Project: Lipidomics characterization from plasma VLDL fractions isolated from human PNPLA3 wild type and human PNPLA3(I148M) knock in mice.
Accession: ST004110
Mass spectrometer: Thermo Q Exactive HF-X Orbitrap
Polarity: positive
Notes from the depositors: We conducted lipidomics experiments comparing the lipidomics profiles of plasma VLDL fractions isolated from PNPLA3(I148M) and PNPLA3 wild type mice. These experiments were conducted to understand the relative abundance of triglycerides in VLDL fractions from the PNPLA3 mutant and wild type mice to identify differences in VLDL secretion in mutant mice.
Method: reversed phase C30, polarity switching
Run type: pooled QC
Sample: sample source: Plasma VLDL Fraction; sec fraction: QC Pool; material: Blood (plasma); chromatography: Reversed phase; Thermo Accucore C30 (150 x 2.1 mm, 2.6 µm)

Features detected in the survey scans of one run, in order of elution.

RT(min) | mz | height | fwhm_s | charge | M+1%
12.42 | 610.184 | 4.6e5 | 11 | - | -
12.42 | 341.266 | 4.0e5 | 13 | - | -
12.42 | 341.193 | 3.6e5 | 10 | - | -
12.42 | 374.303 | 3.6e5 | 24 | - | -
12.42 | 716.552 | 3.5e5 | 14 | - | -
12.42 | 279.093 | 3.1e5 | 23 | - | -
12.42 | 478.481 | 2.6e5 | 20 | - | -
12.44 | 497.424 | 2.3e5 | 4 | - | -
12.46 | 623.503 | 3.7e5 | 7 | - | -
12.46 | 253.202 | 2.9e5 | 9 | - | -
12.46 | 443.183 | 2.6e5 | 11 | - | -
12.47 | 364.342 | 2.9e5 | 10 | - | -
12.47 | 351.330 | 2.2e5 | 5 | - | -
12.48 | 330.031 | 3.7e5 | 33 | - | -
12.48 | 262.113 | 3.1e5 | 20 | - | -
12.48 | 611.185 | 2.7e5 | 9 | - | -
12.48 | 244.165 | 2.5e5 | 10 | - | -
12.50 | 786.504 | 4.7e5 | 6 | - | -
12.50 | 328.254 | 3.5e5 | 18 | - | -
12.50 | 213.098 | 2.7e5 | 19 | - | -
12.51 | 858.600 | 7.8e5 | 10 | 1 | 61
12.51 | 329.029 | 2.5e5 | 8 | - | -
12.53 | 243.156 | 4.2e5 | 14 | - | -
12.53 | 751.632 | 3.9e5 | 21 | - | -
12.53 | 787.686 | 2.5e5 | 8 | - | -
12.54 | 663.454 | 3.2e5 | 9 | - | -
12.54 | 804.597 | 3.2e5 | 14 | - | -
12.54 | 327.008 | 2.8e5 | 8 | - | -
12.54 | 310.235 | 2.7e5 | 20 | - | -
12.54 | 213.087 | 2.5e5 | 21 | - | -
12.54 | 223.118 | 2.5e5 | 17 | - | -
12.54 | 325.198 | 2.5e5 | 9 | - | -
12.54 | 307.031 | 2.1e5 | 10 | - | -
12.56 | 785.686 | 4.5e5 | 10 | - | -
12.56 | 251.150 | 4.1e5 | 47 | - | -
12.56 | 304.249 | 3.7e5 | 24 | - | -
12.56 | 243.145 | 2.9e5 | 20 | - | -
12.56 | 306.272 | 2.6e5 | 19 | - | -
12.56 | 343.045 | 2.5e5 | 9 | - | -
12.57 | 410.761 | 7.0e5 | 9 | 2 | 61
